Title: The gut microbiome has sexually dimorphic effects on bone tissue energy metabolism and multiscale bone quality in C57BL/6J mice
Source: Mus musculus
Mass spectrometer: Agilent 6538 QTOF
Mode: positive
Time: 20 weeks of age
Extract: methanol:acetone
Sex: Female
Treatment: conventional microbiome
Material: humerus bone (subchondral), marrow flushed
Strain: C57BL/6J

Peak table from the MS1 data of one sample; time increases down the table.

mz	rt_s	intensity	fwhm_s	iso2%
305.154	793	2.2e3	22	-
139.104	794	1.2e3	20	-
201.883	796	1.0e3	23	-
123.154	796	8.5e2	8	-
193.928	798	1.2e3	8	-
100.074	798	1.1e3	7	-
226.152	798	9.8e2	11	-
105.940	800	2.1e3	12	-
301.134	800	1.5e3	89	-
146.077	800	1.1e3	19	-
217.097	801	4.2e3	16	-
141.953	801	1.8e3	19	-
218.910	801	1.1e3	10	-
148.110	802	1.7e3	18	-
104.104	802	1.3e3	10	-
140.915	804	2.1e3	31	-
130.155	804	1.5e3	11	-
305.148	804	1.4e3	20	-
282.902	804	1.1e3	11	-
126.961	805	1.9e3	8	-
132.075	805	1.9e3	102	-
110.970	807	1.3e3	11	-
134.940	807	1.2e3	26	-
220.875	808	1.8e3	27	-
193.923	808	1.3e3	23	-
289.119	808	1.2e3	27	-
238.863	808	9.5e2	5	-
220.880	809	1.9e3	10	-
126.997	809	1.1e3	11	-
160.176	811	1.7e3	50	-
221.874	811	1.5e3	34	-
243.936	811	1.1e3	14	-
120.964	812	2.0e3	18	-
126.089	813	1.0e3	11	-
126.965	815	2.2e3	19	-
158.959	815	1.3e3	23	-
143.995	816	3.2e3	61	-
178.884	816	1.4e3	30	-
107.006	817	1.3e3	16	-
216.918	817	1.2e3	12	-
106.047	817	1.1e3	15	-
123.154	817	9.2e2	12	-
102.951	820	2.5e3	89	-
141.953	820	2.2e3	35	-
100.928	820	2.1e3	45	-
132.099	820	1.4e3	86	-
285.271	822	2.1e3	27	-
220.932	822	1.6e3	40	-
102.127	822	1.5e3	12	-
262.918	822	1.3e3	33	-
102.940	822	1.1e3	11	-
282.897	822	1.1e3	16	-
137.106	823	3.0e3	67	-
238.863	823	1.2e3	7	-
102.007	823	1.2e3	30	-
324.886	823	9.2e2	34	-
267.113	823	8.3e2	15	-
197.910	826	1.2e3	35	-
123.007	826	1.0e3	31	-
256.902	827	1.4e3	89	-
175.118	827	9.7e2	22	-
217.097	828	3.9e3	16	-
100.081	828	1.1e3	10	-
143.995	830	2.9e3	94	-
157.886	830	1.3e3	15	-
137.958	831	2.4e3	11	-
134.093	831	1.8e3	46	-
105.940	831	1.6e3	25	-
130.155	831	1.5e3	33	-
106.062	831	1.3e3	19	-
226.152	831	1.0e3	7	-
220.880	832	1.9e3	46	-
318.871	832	1.0e3	19	-
138.101	834	8.8e3	41	-
114.955	834	2.4e3	34	-
239.234	834	1.1e3	23	-
102.940	835	1.2e3	12	-
109.987	835	9.7e2	14	-
297.164	837	1.2e3	38	-
132.899	837	1.1e3	8	-
148.110	838	1.5e3	31	-
134.891	838	1.2e3	22	-
102.123	839	2.0e3	16	-
193.923	839	1.1e3	11	-
381.291	839	7.8e2	7	-
120.964	841	2.3e3	27	-
220.875	842	1.6e3	12	-
285.276	843	2.6e3	34	-
102.007	843	1.0e3	8	-
217.103	845	3.7e3	37	-
294.896	845	1.3e3	49	-
318.871	845	1.1e3	10	-
132.075	846	1.2e3	7	-
289.119	846	8.0e2	8	-
212.140	847	1.3e3	49	-
102.127	850	1.4e3	20	-
288.918	852	1.4e3	22	-
100.928	853	2.0e3	31	-
110.974	853	1.8e3	46	-
162.123	853	1.3e3	53	-
